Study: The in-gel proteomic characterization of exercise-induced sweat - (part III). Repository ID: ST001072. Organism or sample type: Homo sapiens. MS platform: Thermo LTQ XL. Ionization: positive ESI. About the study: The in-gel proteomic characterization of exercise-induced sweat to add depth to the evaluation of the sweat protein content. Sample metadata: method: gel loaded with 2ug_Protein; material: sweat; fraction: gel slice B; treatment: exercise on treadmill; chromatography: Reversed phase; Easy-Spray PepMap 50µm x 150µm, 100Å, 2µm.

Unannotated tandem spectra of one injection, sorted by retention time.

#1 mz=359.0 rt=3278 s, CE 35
245.2=419  265.1=473  268.3=685  269.1=1442  270.0=1515  271.1=1125  286.0=217  287.0=356  288.0=641  296.9=205  299.0=310  301.2=371  302.7=230  313.1=279  314.2=221  315.0=519  316.1=206  317.9=559  322.8=482  327.1=1114  338.4=208  339.2=423  340.9=10000  341.9=490  342.9=308  358.7=233

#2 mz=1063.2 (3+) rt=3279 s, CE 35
678.3=456  719.5=578  832.3=476  838.9=472  957.9=513  1032.9=1149  1038.3=3481  1039.1=1986  1041.1=577  1044.8=1649  1045.5=1323  1048.4=1263  1050.5=514  1089.3=683  1092.0=816  1120.0=464  1133.0=682  1151.0=1111  1167.5=581  1171.5=753  1186.3=491  1189.8=531  1197.7=1277  1205.1=892  1208.3=520  1210.2=511  1215.1=626  1228.9=632  1279.3=1913  1285.5=497  1300.6=787  1323.6=755  1329.9=746  1436.4=1538  1483.7=646  1493.1=10000

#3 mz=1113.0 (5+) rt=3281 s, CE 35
758.5=2920  932.5=3752  951.2=3130  953.7=2289  958.9=6196  998.6=2205  1015.7=5000  1045.7=2223  1067.3=2345  1083.2=3047  1091.7=2527  1094.6=2169  1158.3=2185  1171.3=8730  1172.6=2869  1196.2=2883  1197.0=3455  1201.7=9707  1218.2=2600  1220.5=2123  1221.1=2500  1224.9=10000  1225.6=2932  1251.3=2233  1253.4=6123  1258.8=5581  1281.6=5425  1282.5=2556  1289.1=3523  1297.5=2120  1329.9=2209  1334.6=2876  1335.5=2810  1338.4=2798  1343.6=3447  1344.6=2676

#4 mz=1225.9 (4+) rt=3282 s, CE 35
778.0=2798  789.6=2169  1030.8=5308  1056.9=1946  1063.3=2805  1084.7=2620  1098.1=2952  1111.8=1979  1135.9=4319  1140.0=2524  1150.6=2864  1172.1=2615  1182.4=3435  1187.1=2130  1188.0=3159  1190.9=3384  1197.2=2067  1198.5=10000  1199.6=6523  1201.3=2019  1202.3=7500  1203.8=4685  1208.7=5371  1210.2=7402  1275.9=2271  1322.9=2452  1325.2=2410  1339.4=2058  1381.8=2369  1388.6=8550  1398.9=5698  1436.6=6001  1444.4=3123  1519.2=2966  1575.4=2034  1644.6=2249

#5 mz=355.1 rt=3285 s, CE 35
267.0=10000  284.9=1473  336.2=278  337.1=449  339.0=438

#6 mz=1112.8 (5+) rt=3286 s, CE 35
758.4=1892  878.3=2277  932.6=2087  953.1=4026  958.7=2301  959.5=2798  1046.8=2052  1053.0=9009  1054.0=2556  1092.5=1982  1143.2=2354  1167.3=2450  1171.5=3772  1173.8=1948  1179.6=1897  1189.7=2102  1196.4=9453  1201.5=5142  1213.0=2155  1214.4=2356  1220.4=5093  1224.4=3618  1225.2=10000  1249.2=3845  1252.8=7603  1253.6=2279  1259.3=2330  1281.6=6221  1282.4=2396  1289.0=2837  1325.8=1925  1331.6=1923  1343.5=4844  1344.3=2341  1353.7=1932  1437.6=4377

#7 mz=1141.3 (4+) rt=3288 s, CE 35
688.3=3213  752.3=8857  865.4=5884  978.7=4907  979.6=4912  1016.7=4001  1061.5=3584  1123.0=8032  1124.6=10000  1126.5=2986  1172.2=3560  1189.1=9189  1189.8=3328  1191.3=5811  1195.5=3540  1229.5=3311  1247.7=2847  1260.1=3613  1260.7=2864  1270.6=5527  1273.7=3247  1296.8=2920  1299.0=3142  1303.3=3704  1308.5=3345  1327.9=4189  1341.9=3245  1387.9=4285  1415.9=3240  1416.5=2891  1471.6=3459  1474.7=2971  1481.8=3750  1526.9=2979  1614.0=3337  1632.0=3582

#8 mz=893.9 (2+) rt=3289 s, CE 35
451.4=2810  660.9=2319  712.1=1724  713.4=1923  756.9=2698  778.8=2418  779.6=1902  791.9=2494  830.8=1841  833.3=1769  837.1=4048  857.0=2527  858.2=1956  872.7=2324  873.4=2788  874.5=3391  875.5=10000  876.5=3450  877.7=4629  925.9=2612  932.4=1830  949.2=2581  960.2=2585  982.3=2480  984.5=2839  985.6=3718  994.3=3647  1007.7=1843  1029.8=1826  1043.4=1927  1088.9=2537  1118.3=2661  1187.8=2026  1239.5=2834  1336.3=2104  1397.3=1656

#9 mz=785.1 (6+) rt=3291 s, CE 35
555.5=1904  725.6=2161  739.1=3535  740.8=2942  744.4=2537  745.9=4060  747.7=4568  749.6=1951  751.4=3179  753.5=4810  761.2=2056  764.4=3345  765.5=3853  766.3=4902  767.0=5137  767.7=4739  768.7=2795  769.7=3054  773.2=1882  774.6=3020  832.2=3035  835.6=1823  855.9=3484  858.4=5693  874.7=2649  877.7=6597  878.5=3660  886.8=2111  901.2=10000  912.0=2788  913.4=2598  918.5=7119  927.7=2228  943.5=2352  983.7=2010  1075.2=2352

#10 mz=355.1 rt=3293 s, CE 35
267.0=10000  284.9=1230  337.1=498  339.1=415

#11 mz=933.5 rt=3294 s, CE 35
669.6=3472  841.1=2737  846.7=2717  880.9=5220  893.2=8618  897.3=8076  904.0=5532  909.7=2937  911.2=3381  912.2=2352  914.8=5908  915.8=10000  920.0=6919  921.0=2856

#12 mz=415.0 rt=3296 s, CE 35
321.0=269  327.0=10000  344.7=1122  355.3=269  358.2=288  369.3=209  378.4=212  395.0=209  396.3=1289  397.1=1760  399.1=458

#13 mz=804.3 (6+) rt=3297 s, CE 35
743.6=1720  744.3=1128  746.3=1613  751.8=1495  758.8=1070  759.8=1576  760.7=1155  762.7=1266  765.8=2546  767.2=1458  768.1=1290  774.2=1671  776.1=3638  777.2=1882  777.9=2172  779.3=10000  782.0=6929  782.9=4485  785.3=1393  786.1=2209  786.9=1598  855.5=1263  857.4=1180  870.7=1025  873.1=995  878.2=1189  901.3=3306  915.3=980  918.6=4541  928.5=1423  931.3=1588  932.9=1364  935.0=3159  938.4=7852  985.3=1425  996.0=1002

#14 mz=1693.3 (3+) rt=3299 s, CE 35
1204.0=3918  1402.3=1969  1405.4=1566  1463.1=2246  1504.2=2810  1530.9=2026  1546.7=1687  1567.7=1614  1571.3=2964  1602.9=4961  1631.3=6436  1642.6=2141  1652.5=3821  1653.6=2185  1667.9=3130  1668.9=4780  1714.6=1552  1793.2=3745  1815.6=1520  1818.5=3240  1830.6=3005  1832.2=2935  1836.6=2432  1841.8=2722  1846.7=3184  1849.8=10000  1855.9=2510  1858.7=1615  1866.2=1908  1883.8=2070  1896.3=1908  1900.6=3794  1921.3=2109  1931.5=2485  1975.7=1777  1991.5=1639

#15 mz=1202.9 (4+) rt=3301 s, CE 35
904.9=3169  1102.7=3152  1114.5=2356  1118.3=3357  1134.6=3308  1135.7=2468  1158.3=2573  1163.0=10000  1168.8=3975  1169.6=9082  1181.4=4043  1184.5=5229  1188.3=3281  1250.1=2659  1281.5=2917  1288.5=5073  1293.8=2986  1306.3=2451  1316.8=3843  1338.9=2267  1339.9=2443  1341.9=2317  1367.0=2998  1370.2=2301  1376.1=3608  1405.5=2942  1447.8=2532  1487.6=6489  1488.3=3503  1489.8=2563  1492.7=2524  1521.6=2377  1532.0=3000  1595.7=4592  1716.0=2715  1842.4=2186

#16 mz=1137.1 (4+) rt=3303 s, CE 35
736.3=7319  962.7=3352  1064.3=2283  1086.8=2839  1097.9=2433  1101.3=3674  1109.3=3882  1110.3=5293  1115.7=4734  1117.8=3118  1118.8=10000  1119.9=2451  1123.7=3975  1161.5=4055  1168.9=3132  1170.8=5010  1171.7=2883  1186.0=3562  1203.0=4250  1205.0=3130  1206.2=3259  1209.9=2764  1210.7=2627  1232.2=4934  1241.2=3401  1249.5=3030  1270.1=7285  1298.0=2783  1367.3=2683  1374.7=2502  1387.0=4949  1431.5=2300  1454.1=2793  1501.6=4060  1526.2=2312  1566.1=3728

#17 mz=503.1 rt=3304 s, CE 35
221.1=768  265.1=322  281.1=10000  298.6=840  341.1=1206  389.1=399  409.1=410  413.3=223  415.1=3750  429.0=319  439.4=545  442.7=215  443.5=249  444.1=584  445.2=246  455.5=250  456.5=287  457.5=506  459.3=461  467.1=794  473.0=428  474.3=349  475.2=239  482.7=331  483.6=464  484.5=1655  485.2=2146  486.3=613

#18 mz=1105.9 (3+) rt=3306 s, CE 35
613.7=2106  655.4=2612  713.3=2507  804.5=2151  924.5=4346  974.9=3713  981.7=1893  999.4=2961  1047.7=3123  1063.9=2800  1067.1=2415  1072.9=3374  1075.2=2195  1077.8=2465  1084.0=2030  1087.3=8105  1088.2=2686  1172.9=3569  1175.9=2996  1183.0=1863  1185.7=2803  1187.9=2415  1213.1=1854  1267.7=1890  1271.3=2435  1287.7=2059  1298.3=2227  1384.1=1932  1408.4=10000  1409.4=2981  1443.7=2133  1511.0=2147  1580.0=2104  1596.1=5044  1817.5=3928  1844.2=2764

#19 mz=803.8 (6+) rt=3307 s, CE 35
714.9=991  744.6=1231  748.1=1058  757.6=2058  758.9=972  759.8=2173  762.3=1425  763.0=1149  766.3=1028  767.5=1650  770.5=1559  774.4=2388  775.4=1045  776.2=2979  777.3=4285  779.1=7383  780.1=1222  782.1=10000  785.2=5039  786.3=1429  787.9=1810  790.5=1208  874.3=1169  878.0=980  885.3=2109  891.3=1093  895.9=1460  901.1=2446  914.9=2483  916.0=1050  918.5=3560  920.9=975  932.7=2805  935.0=1104  938.2=6968  941.7=1425

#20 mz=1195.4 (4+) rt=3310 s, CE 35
688.6=1449  775.4=2356  904.5=1423  991.5=1669  1005.8=2585  1015.2=10000  1079.7=1403  1088.4=3245  1089.1=2727  1133.6=5610  1134.6=1730  1136.4=1307  1144.5=1227  1162.0=2399  1162.6=2317  1163.7=1638  1172.7=1322  1177.7=3721  1228.9=2004  1254.8=3042  1266.7=1986  1277.4=1312  1278.8=1302  1292.9=1292  1302.4=8013  1304.5=2600  1375.8=7563  1426.3=1279  1474.1=1425  1478.1=9893  1479.1=1646  1500.1=1245  1529.9=1453  1683.0=1246  1715.0=1919  1829.9=1815

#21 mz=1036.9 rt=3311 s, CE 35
886.0=1051  917.2=1098  993.3=1319  995.4=1297  997.4=1059  998.4=985  1001.7=1244  1004.9=1222  1009.8=1048  1011.1=1821  1012.6=10000  1014.2=3264  1014.9=3410  1018.3=1162  1019.4=1948  1020.0=1185  1021.3=3447  1023.5=2483  1025.0=1013

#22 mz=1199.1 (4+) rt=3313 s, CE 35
992.0=3013  1015.0=4143  1022.0=3127  1062.7=5444  1067.6=3484  1088.7=4006  1133.4=3291  1134.6=4177  1151.1=5688  1162.3=3408  1169.3=7573  1170.0=2861  1173.2=5073  1177.6=9058  1183.2=4795  1230.9=3472  1238.7=3928  1244.4=3091  1261.2=2883  1271.8=4902  1303.1=2869  1310.1=3596  1322.8=4546  1324.7=3787  1357.2=3430  1375.3=3071  1376.2=6001  1384.0=3762  1435.6=5669  1440.3=5679  1483.1=10000  1497.8=4695  1516.6=3477  1560.5=4775  1632.7=4165  1668.8=5312

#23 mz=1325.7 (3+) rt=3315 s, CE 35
819.1=1678  1095.1=2532  1128.9=3489  1169.3=2573  1181.7=1322  1204.2=1886  1216.7=1781  1220.5=1879  1247.0=1525  1256.6=1335  1281.0=2539  1288.1=3147  1295.9=4094  1302.0=3354  1303.3=10000  1306.4=2524  1310.1=1620  1359.0=3269  1375.4=2769  1392.3=4270  1442.8=2644  1452.7=1454  1500.4=2279  1517.7=3330  1525.0=1611  1528.3=1722  1636.6=4255  1691.5=2301  1706.2=3142  1785.4=1835  1792.7=1445  1800.7=1497  1898.9=1412  1940.1=1831  1941.9=1318  1963.8=2465

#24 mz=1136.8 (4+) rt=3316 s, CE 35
1017.9=3843  1069.0=4797  1081.4=6699  1085.4=3745  1086.6=3896  1090.0=6958  1101.3=3623  1101.9=3503  1105.4=4824  1106.7=3381  1115.2=7056  1116.5=10000  1117.8=4270  1148.2=4722  1165.1=4832  1171.6=4578  1174.0=6108  1179.5=6011  1186.1=7197  1187.2=9712  1194.9=9805  1197.7=6880  1202.2=6353  1203.6=7637  1211.2=3843  1232.4=6685  1241.2=4453  1247.9=5229  1269.4=5352  1283.9=5156  1292.3=4509  1334.6=5566  1362.9=4402  1380.9=3850  1427.9=3833  1523.0=4639

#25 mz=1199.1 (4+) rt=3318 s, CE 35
1006.1=2434  1015.7=4377  1023.8=3386  1095.1=2400  1096.6=2534  1133.7=8608  1134.6=3174  1155.5=2729  1163.1=3950  1166.5=4880  1169.7=3818  1174.4=3440  1178.9=4463  1182.0=2944  1289.8=2129  1296.0=3926  1301.4=4563  1302.8=3972  1310.1=10000  1315.9=2474  1326.9=2384  1329.4=2268  1339.4=2747  1358.1=2983  1374.1=3098  1375.1=2399  1376.3=5112  1383.9=3252  1423.3=3047  1483.2=4690  1484.0=9326  1491.8=2190  1500.3=2900  1517.6=6855  1535.3=3789  1617.9=2078

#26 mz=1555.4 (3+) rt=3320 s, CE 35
716.1=477  931.7=567  1015.1=1218  1279.0=1207  1305.1=2263  1317.9=2932  1389.4=848  1407.6=867  1417.8=481  1418.7=1128  1425.5=1458  1509.7=1564  1511.9=509  1518.5=9077  1521.1=10000  1521.8=1191  1522.9=1727  1531.8=1671  1533.5=1201  1534.2=6973  1535.0=508  1536.5=1238  1537.4=8970  1565.2=1453  1662.5=520  1689.5=1868  1692.9=1443  1730.1=3123  1749.2=2573  1795.2=2489  1802.5=3867  1803.9=1633  1825.3=2075  1925.6=2366  1985.7=719  1988.2=1837

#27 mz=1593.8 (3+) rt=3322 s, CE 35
718.4=701  733.2=801  821.4=1915  875.4=1224  961.4=845  1001.4=718  1015.1=1989  1019.8=906  1123.8=2905  1135.7=729  1141.7=1708  1226.7=856  1251.4=831  1329.3=3352  1330.3=1390  1411.7=732  1472.9=2637  1535.1=6323  1549.6=1355  1553.2=9702  1572.6=939  1573.9=9170  1575.2=2303  1608.5=5205  1653.1=9829  1689.2=10000  1714.8=739  1733.3=4968  1734.3=2695  1735.1=649  1783.9=1146  1803.6=3921  1808.3=2510  1913.7=1742  1961.2=1339  1989.1=991

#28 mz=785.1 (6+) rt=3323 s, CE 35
671.1=2100  681.3=2096  699.9=1869  708.5=1522  713.8=1998  724.3=1731  738.8=2156  747.9=1719  748.8=1851  749.6=3057  751.4=3752  757.9=1897  761.0=3711  762.8=2483  765.3=2374  766.2=10000  767.2=5244  810.6=1571  832.5=2209  836.3=1837  845.3=1577  863.5=2793  875.8=2769  878.0=4021  878.6=1532  879.3=1641  883.9=2612  892.3=1608  896.1=4543  897.7=2081  901.2=8125  902.3=1768  913.3=2051  914.2=1841  918.7=3447  944.4=1842

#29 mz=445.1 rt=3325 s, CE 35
309.1=338  341.1=2115  343.0=254  348.9=247  351.0=977  353.2=245  385.0=228  386.1=437  398.1=343  399.1=483  400.7=403  403.9=353  408.9=394  416.7=295  417.4=289  425.0=349  426.4=1110  427.1=3164  429.1=10000  444.8=224

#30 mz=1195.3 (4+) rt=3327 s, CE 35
775.6=1647  991.8=1427  1006.0=1740  1015.0=10000  1015.7=3521  1077.7=1361  1088.5=8579  1089.2=5303  1115.6=1965  1133.5=5288  1134.9=1251  1136.5=2413  1146.6=1251  1162.2=2566  1163.1=2445  1164.4=1366  1176.6=5576  1178.6=2158  1179.4=2125  1181.5=2957  1228.9=2140  1246.3=1302  1266.6=3882  1302.4=6113  1303.3=1328  1366.4=2864  1375.9=6626  1384.5=1748  1478.2=9868  1479.1=1254  1523.8=1438  1529.7=2532  1617.9=1689  1674.8=2844  1692.4=1313  1827.9=1552

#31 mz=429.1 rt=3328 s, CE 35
318.9=489  341.0=10000  357.7=202  358.7=1074  369.2=224  410.3=451  411.1=657

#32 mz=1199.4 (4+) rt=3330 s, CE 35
740.9=2905  1015.4=3191  1023.3=4749  1028.1=3340  1041.0=2603  1088.9=3503  1096.5=3076  1122.3=2585  1159.0=2671  1160.7=2443  1161.8=4321  1165.7=3013  1170.1=4009  1174.2=3376  1175.6=4224  1177.9=3569  1181.6=5479  1184.2=3210  1236.7=3230  1265.7=5298  1292.5=3657  1295.2=5576  1307.9=4138  1309.6=7974  1324.4=6016  1325.1=3982  1338.9=2573  1356.7=2646  1375.9=4482  1383.2=6680  1384.1=5044  1398.6=4834  1483.7=10000  1517.2=4092  1536.5=3550  1585.4=4551

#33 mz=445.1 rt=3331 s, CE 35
283.2=257  309.0=299  331.1=374  341.1=2343  351.1=846  381.2=234  385.3=326  386.0=488  389.2=583  398.8=485  401.1=360  405.0=210  407.1=295  408.3=247  409.1=472  417.3=285  425.1=471  426.4=1799  427.1=3247  428.3=923  429.0=10000  434.5=204  435.6=249  444.8=414

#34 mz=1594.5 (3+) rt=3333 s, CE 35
631.2=1002  673.1=728  742.5=587  773.5=655  785.5=2256  797.1=987  851.4=2617  949.8=582  1015.5=793  1190.6=1072  1191.2=1209  1262.8=1110  1388.2=3376  1440.9=1440  1512.4=885  1513.5=661  1532.3=2062  1552.1=3574  1561.7=4297  1563.0=4128  1565.0=1667  1566.0=560  1566.8=740  1570.2=3762  1576.7=2539  1636.4=4343  1666.7=756  1696.3=10000  1701.7=2198  1821.8=1007  1841.7=1410  1858.0=4055  1905.7=1431  1981.8=1333  1990.4=3374  1991.3=728

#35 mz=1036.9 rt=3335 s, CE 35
853.7=2201  918.2=2518  933.1=3875  974.1=3095  993.5=3767  1000.8=2376  1002.3=2446  1004.0=3054  1004.7=10000  1006.5=8653  1009.0=2348  1012.7=8705  1014.4=5114  1017.2=2209  1018.6=4918  1019.4=4405  1023.0=3115

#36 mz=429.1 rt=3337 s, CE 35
318.9=661  341.0=10000  358.1=415  358.7=608  410.3=720  411.1=949

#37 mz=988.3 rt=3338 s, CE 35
490.3=2512  624.4=2213  688.8=3743  749.8=2382  792.1=2774  844.4=4075  857.2=3275  863.0=3047  873.6=2616  913.2=3626  932.5=10000  936.5=2327  939.2=5239  953.7=2904  959.3=2262  962.2=2335  965.2=2425  966.3=4330  968.2=6119  969.4=6395  970.3=4527

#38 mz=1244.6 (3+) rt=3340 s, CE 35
714.0=3296  1109.2=3352  1113.3=5112  1116.3=2898  1174.7=2822  1179.8=4656  1198.8=3013  1200.1=2927  1202.3=3965  1207.6=3320  1209.6=6025  1216.1=6797  1223.5=4434  1224.8=6211  1226.9=4651  1229.9=2839  1253.3=2932  1280.1=4089  1311.3=5068  1314.9=2766  1324.3=8481  1329.0=4482  1333.1=2700  1345.7=10000  1352.5=6299  1359.3=8984  1372.9=3726  1386.0=2847  1410.8=4385  1412.5=3896  1415.3=5293  1448.7=2776  1477.5=4097  1575.9=5801  1584.7=3025  1750.0=3330

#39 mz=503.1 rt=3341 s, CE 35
221.1=965  265.1=226  281.0=10000  298.8=380  341.1=1245  388.1=232  389.2=479  409.1=350  415.1=3291  443.0=545  444.0=825  457.0=493  459.4=500  461.4=218  466.2=392  467.1=644  475.2=202  481.9=265  483.1=501  484.2=1417  485.0=3152  486.1=573  502.9=230

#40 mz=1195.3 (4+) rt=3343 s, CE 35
688.5=1758  991.6=1101  1006.6=1105  1015.3=6206  1041.1=1625  1089.0=4158  1123.7=1130  1126.6=1478  1133.6=2130  1136.0=1616  1137.0=1200  1162.1=1826  1166.6=1283  1175.3=1730  1177.5=1038  1179.7=1669  1228.6=1196  1254.6=1047  1266.7=1425  1302.4=4968  1304.2=1038  1318.2=1200  1356.0=1150  1364.5=1858  1366.9=1105  1367.9=1981  1375.8=10000  1426.0=2101  1433.1=1075  1478.2=8696  1512.2=1168  1529.7=2002  1682.8=1088  1827.8=2012  1829.8=1132  1908.8=1744
